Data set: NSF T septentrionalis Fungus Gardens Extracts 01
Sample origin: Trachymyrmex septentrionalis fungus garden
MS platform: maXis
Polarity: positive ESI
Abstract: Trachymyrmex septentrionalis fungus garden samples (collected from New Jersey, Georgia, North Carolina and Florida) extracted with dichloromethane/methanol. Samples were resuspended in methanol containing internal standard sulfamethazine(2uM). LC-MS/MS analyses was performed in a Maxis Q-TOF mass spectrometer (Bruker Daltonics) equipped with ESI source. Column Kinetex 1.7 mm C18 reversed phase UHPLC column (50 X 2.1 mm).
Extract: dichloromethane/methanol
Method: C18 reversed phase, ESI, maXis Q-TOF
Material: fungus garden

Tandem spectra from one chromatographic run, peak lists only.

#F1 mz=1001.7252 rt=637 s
355.0698 / 100
913.6414 / 44
429.0894 / 43
1001.7209 / 37
914.6429 / 36
223.0589 / 34
999.7343 / 33
360.0288 / 31
493.2804 / 30
371.1057 / 28

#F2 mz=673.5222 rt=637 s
337.2339 / 100
177.0887 / 91
193.1202 / 66
265.1784 / 51
497.3804 / 26
338.2383 / 16
425.3224 / 15
178.0862 / 7
266.1852 / 6
355.2479 / 6

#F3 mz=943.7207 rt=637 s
815.5977 / 100
816.5966 / 82
701.4860 / 62
392.1714 / 52
798.5928 / 48
661.4663 / 48
645.4612 / 43
814.5817 / 41
279.2356 / 36
467.2637 / 36

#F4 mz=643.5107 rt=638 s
337.2338 / 100
177.0872 / 94
193.1198 / 64
497.3824 / 41
498.3815 / 18
338.2433 / 10
209.1503 / 8
353.2651 / 7
178.0929 / 7
265.1760 / 5

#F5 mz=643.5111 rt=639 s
177.0876 / 100
337.2328 / 82
193.1205 / 75
497.3767 / 33
338.2375 / 25
178.0915 / 10
353.2630 / 9
498.3844 / 7
265.1760 / 7
209.1502 / 7

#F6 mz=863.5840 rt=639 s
863.5862 / 100
861.5700 / 20
311.1139 / 17
860.6009 / 9
803.5534 / 9
859.6125 / 8
801.5458 / 7
313.1145 / 6
312.1150 / 6
283.1147 / 5

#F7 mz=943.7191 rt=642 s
815.5974 / 100
685.4641 / 76
816.6029 / 47
813.5942 / 33
686.4643 / 33
814.5815 / 23
797.5928 / 22
701.4583 / 16
673.4713 / 15
798.5864 / 14

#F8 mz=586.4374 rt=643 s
474.3111 / 100
475.3170 / 27
418.2537 / 25
530.3807 / 17
531.3835 / 11
419.2518 / 11
306.1218 / 5
532.3838 / 4
362.1910 / 3
342.2203 / 3

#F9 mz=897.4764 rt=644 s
563.2301 / 100
619.2912 / 62
675.3525 / 43
564.2317 / 33
676.3577 / 23
620.3050 / 15
565.2280 / 14
711.3006 / 9
415.1697 / 9
621.2971 / 8

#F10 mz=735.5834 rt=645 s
391.2575 / 100
521.3921 / 41
409.2684 / 32
735.5814 / 23
392.2687 / 18
528.2966 / 16
652.5288 / 15
570.3091 / 12
732.4265 / 12
391.3006 / 10

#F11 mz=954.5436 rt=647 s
563.2277 / 100
619.2877 / 74
675.3530 / 57
731.4126 / 56
406.1866 / 40
564.2311 / 25
620.2882 / 19
676.3510 / 15
415.1780 / 15
733.4169 / 13

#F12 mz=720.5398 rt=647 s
720.5385 / 100
452.2994 / 33
608.4131 / 31
564.4255 / 24
565.4297 / 13
609.4239 / 11
454.3039 / 10
549.3948 / 9
392.2822 / 8
437.2649 / 8

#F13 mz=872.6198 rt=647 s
872.6263 / 100
593.2674 / 17
870.6020 / 17
420.1989 / 12
812.6009 / 11
381.1700 / 9
594.2758 / 9
334.1593 / 9
362.1576 / 8
532.3266 / 8

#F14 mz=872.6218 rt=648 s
872.6205 / 100
870.6040 / 14
812.6022 / 7
362.1572 / 7
420.1985 / 6
325.1285 / 4
813.6059 / 4
593.2734 / 3
532.3365 / 3
363.1657 / 3

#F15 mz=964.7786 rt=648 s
841.6176 / 100
339.2904 / 80
879.7467 / 71
711.4770 / 70
961.6917 / 55
493.3882 / 52
597.4821 / 46
839.5949 / 46
599.5004 / 37
962.6959 / 30

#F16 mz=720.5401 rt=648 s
720.5387 / 100
452.3017 / 30
608.4106 / 28
262.1447 / 12
564.4237 / 12
610.4152 / 10
609.4144 / 8
278.1376 / 7
496.2878 / 6
260.1443 / 6

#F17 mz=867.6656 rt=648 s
362.1593 / 100
380.1681 / 47
436.2336 / 20
316.1524 / 14
360.1456 / 13
334.1631 / 12
381.1736 / 11
863.5897 / 11
363.1592 / 11
332.1540 / 9

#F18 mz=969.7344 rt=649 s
841.6176 / 100
711.4792 / 79
842.6244 / 46
712.4882 / 26
727.4780 / 23
969.7358 / 23
823.6014 / 19
839.6030 / 18
840.5976 / 15
824.6076 / 13

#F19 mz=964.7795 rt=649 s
962.7027 / 100
961.6888 / 95
597.4869 / 79
841.6157 / 72
711.4838 / 67
599.5021 / 66
960.6597 / 65
879.7360 / 54
601.5248 / 52
339.2872 / 52

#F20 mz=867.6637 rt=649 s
362.1606 / 100
380.1713 / 74
360.1437 / 25
316.1555 / 20
436.2332 / 19
381.1676 / 18
344.1430 / 16
363.1623 / 12
334.1649 / 11
290.1727 / 9

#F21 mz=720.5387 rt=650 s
720.5385 / 100
608.4140 / 52
496.2903 / 27
609.4156 / 22
548.3951 / 9
278.1364 / 8
436.2668 / 7
372.2536 / 4
324.1553 / 4
610.4247 / 3

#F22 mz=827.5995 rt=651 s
827.6031 / 100
699.4876 / 24
825.5905 / 14
509.3859 / 12
227.1274 / 12
435.3368 / 12
700.4837 / 11
705.4870 / 10
659.5084 / 10
507.3678 / 8

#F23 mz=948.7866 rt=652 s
879.7440 / 100
443.2168 / 72
491.3791 / 70
461.2363 / 57
599.5017 / 55
615.4903 / 49
600.4933 / 47
337.2753 / 42
415.2226 / 41
220.1982 / 33

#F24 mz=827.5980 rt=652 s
827.5999 / 100
699.4775 / 23
509.3759 / 13
601.5217 / 11
531.3622 / 11
825.5917 / 10
545.3765 / 9
227.1760 / 8
493.3901 / 7
640.5162 / 7

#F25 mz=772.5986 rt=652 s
267.0850 / 100
285.0978 / 52
511.3562 / 44
265.0672 / 42
512.3550 / 27
221.0782 / 23
249.0740 / 23
503.3709 / 22
555.4246 / 19
397.2202 / 18

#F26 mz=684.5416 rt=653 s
239.0539 / 100
221.0430 / 27
240.0586 / 20
222.0536 / 16
211.0562 / 8
303.0235 / 6
193.0499 / 6
167.0378 / 5
359.0233 / 5
341.1948 / 5

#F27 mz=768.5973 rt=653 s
424.2681 / 100
480.3292 / 86
350.1974 / 79
368.2119 / 64
481.3296 / 47
425.2666 / 28
189.1595 / 24
480.3680 / 24
554.4062 / 23
238.0651 / 23

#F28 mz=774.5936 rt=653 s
774.5963 / 100
267.0905 / 96
511.3574 / 57
341.1565 / 33
512.3629 / 33
555.4147 / 27
503.3698 / 25
305.1906 / 24
285.0961 / 23
249.0727 / 23

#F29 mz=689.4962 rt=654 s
689.4952 / 100
577.3683 / 21
578.3722 / 9
465.2419 / 4
466.2427 / 3
231.0876 / 2
239.1873 / 2
228.1318 / 2
181.0870 / 2
504.2944 / 2

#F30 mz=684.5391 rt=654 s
239.0555 / 100
221.0464 / 36
295.1180 / 19
240.0554 / 16
195.0624 / 15
257.0627 / 10
296.1159 / 7
211.0576 / 6
193.0498 / 6
239.1299 / 6

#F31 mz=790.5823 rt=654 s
790.5750 / 100
787.5912 / 35
786.5856 / 23
788.5969 / 15
376.1715 / 14
618.4365 / 10
509.3878 / 10
348.1837 / 10
771.6039 / 8
219.1756 / 8

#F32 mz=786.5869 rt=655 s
786.5866 / 100
784.5604 / 14
674.4575 / 6
376.1740 / 5
503.3719 / 4
505.3654 / 4
279.0850 / 4
601.5217 / 3
281.0987 / 3
678.4589 / 3

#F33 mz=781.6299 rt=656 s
336.1423 / 100
290.1365 / 53
316.1151 / 30
318.1307 / 28
244.1333 / 25
337.1470 / 20
246.1470 / 16
334.1254 / 13
292.1533 / 11
291.1443 / 10

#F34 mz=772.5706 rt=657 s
772.5703 / 100
335.2171 / 24
391.2806 / 24
769.5964 / 23
770.5998 / 20
392.2846 / 9
336.2258 / 9
278.1364 / 9
294.1320 / 8
520.3694 / 7

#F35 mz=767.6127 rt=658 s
278.1364 / 100
322.1308 / 56
424.2665 / 44
276.1241 / 28
294.1312 / 25
290.1344 / 23
246.1510 / 22
250.1421 / 19
312.1432 / 19
304.1173 / 18

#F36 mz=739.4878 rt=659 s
739.4908 / 100
392.2606 / 6
391.2606 / 5
521.3906 / 3
735.5724 / 3
736.6422 / 2
393.2666 / 2
736.5846 / 2
652.5226 / 2
736.7040 / 2

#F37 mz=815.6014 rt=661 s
815.6066 / 100
813.6175 / 37
812.6129 / 31
813.8544 / 22
811.5928 / 20
249.0816 / 20
195.1456 / 18
392.3379 / 16
686.4409 / 16
407.2052 / 16

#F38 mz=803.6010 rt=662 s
803.5950 / 100
801.6028 / 63
687.4822 / 46
799.6005 / 35
673.4598 / 34
277.2145 / 34
632.4811 / 29
800.6333 / 26
785.5943 / 26
688.4877 / 25

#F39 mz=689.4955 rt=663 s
689.4957 / 100
577.3732 / 24
465.2460 / 6
578.3764 / 5
579.3801 / 3
242.0715 / 2
223.0612 / 2
241.0646 / 2
633.4314 / 2
240.0617 / 1

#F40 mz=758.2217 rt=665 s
299.0642 / 100
359.0282 / 63
225.0409 / 40
281.0521 / 38
415.0336 / 33
355.0667 / 28
300.0664 / 28
221.0883 / 19
239.0943 / 16
326.9634 / 16

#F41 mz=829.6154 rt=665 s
829.6165 / 100
811.6066 / 59
713.4968 / 48
699.4743 / 48
587.3981 / 47
487.3735 / 39
658.4767 / 35
657.4742 / 34
687.4786 / 28
827.6001 / 26

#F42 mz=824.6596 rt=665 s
493.3869 / 100
491.3684 / 68
494.3861 / 41
601.5226 / 39
822.6063 / 24
602.5398 / 21
265.2531 / 20
617.5186 / 16
659.5104 / 16
247.2381 / 14

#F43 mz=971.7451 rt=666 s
969.7193 / 100
968.7122 / 90
841.6110 / 69
911.6664 / 65
842.6246 / 51
967.7143 / 48
808.6031 / 46
807.6269 / 42
669.9548 / 42
490.3570 / 33

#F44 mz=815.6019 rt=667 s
815.5987 / 100
685.4598 / 77
813.6421 / 52
813.6016 / 49
686.4720 / 32
811.6024 / 27
532.4046 / 26
313.2875 / 25
475.3758 / 24
535.3916 / 24

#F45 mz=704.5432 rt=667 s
434.2897 / 100
322.1660 / 97
304.1527 / 77
639.4907 / 72
462.2840 / 45
435.3023 / 44
190.1229 / 38
704.5349 / 37
350.1622 / 34
286.1437 / 31

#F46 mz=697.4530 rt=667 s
639.4987 / 100
640.4985 / 65
307.1873 / 16
279.1955 / 15
241.1504 / 14
218.1200 / 13
641.4855 / 12
239.0344 / 11
277.1901 / 11
481.3683 / 11

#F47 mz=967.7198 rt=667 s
967.7255 / 100
911.6761 / 25
951.7248 / 24
808.6088 / 23
965.7108 / 23
879.6374 / 22
807.6392 / 20
601.5253 / 19
841.6169 / 19
575.3966 / 17

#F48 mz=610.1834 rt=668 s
355.0702 / 100
285.0084 / 66
299.0614 / 52
356.0711 / 42
239.0938 / 39
400.9870 / 23
418.9977 / 20
357.0667 / 20
281.0496 / 20
266.9982 / 18

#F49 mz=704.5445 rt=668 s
322.1650 / 100
434.2895 / 87
304.1527 / 65
286.1422 / 46
462.2854 / 46
350.1581 / 39
639.4949 / 37
704.5522 / 33
435.2933 / 20
287.1495 / 15

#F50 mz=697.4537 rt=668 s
639.4933 / 100
253.0710 / 31
640.4932 / 20
641.5032 / 16
513.0453 / 12
403.3256 / 12
207.0630 / 11
695.6291 / 11
355.0608 / 9
233.1992 / 9

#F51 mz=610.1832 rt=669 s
355.0694 / 100
285.0092 / 50
299.0612 / 46
239.0951 / 40
356.0711 / 32
418.9951 / 18
266.9992 / 17
357.0675 / 17
400.9852 / 15
300.0627 / 14

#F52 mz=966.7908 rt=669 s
599.5026 / 100
963.6767 / 84
601.5143 / 81
390.1529 / 78
408.1611 / 67
839.5854 / 64
964.6910 / 63
807.6147 / 60
615.5023 / 59
493.3870 / 58

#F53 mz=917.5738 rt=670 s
639.2800 / 100
917.5737 / 88
579.2584 / 39
641.2957 / 29
621.2322 / 26
640.2708 / 25
914.6788 / 24
620.2666 / 24
589.4857 / 22
915.6039 / 21

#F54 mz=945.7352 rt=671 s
615.4950 / 100
945.7361 / 93
942.7144 / 74
597.4791 / 73
879.7429 / 59
880.7399 / 54
599.5077 / 50
941.7157 / 50
689.4878 / 49
616.4968 / 47

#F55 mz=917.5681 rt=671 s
917.5774 / 100
639.2827 / 92
621.2343 / 75
641.2999 / 51
613.4805 / 38
579.2532 / 36
639.2346 / 27
638.2664 / 26
640.2646 / 25
915.6744 / 23

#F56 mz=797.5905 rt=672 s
797.5900 / 100
795.6046 / 33
513.4048 / 18
795.6478 / 15
321.0944 / 12
597.4884 / 12
241.1506 / 10
340.2153 / 10
338.2432 / 10
782.7394 / 10

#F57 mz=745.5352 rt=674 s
433.3076 / 100
745.5406 / 72
657.4501 / 38
434.3022 / 30
658.4604 / 22
335.2162 / 19
379.3346 / 15
505.3274 / 14
525.3079 / 13
741.5104 / 11

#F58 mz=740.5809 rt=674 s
377.3226 / 100
243.1437 / 21
455.3783 / 21
378.3294 / 20
657.5092 / 20
277.1800 / 18
737.5112 / 18
243.2076 / 18
394.3263 / 17
453.2337 / 16

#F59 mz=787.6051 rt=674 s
787.5973 / 100
785.5881 / 53
785.5382 / 28
784.6119 / 22
261.2195 / 22
785.6553 / 21
615.4933 / 19
631.4247 / 19
379.3087 / 17
670.4380 / 16

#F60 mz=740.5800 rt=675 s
377.3233 / 100
378.3206 / 82
266.2004 / 35
446.2702 / 34
618.4050 / 29
242.1979 / 28
201.1587 / 28
699.5985 / 27
426.3334 / 26
505.3325 / 26
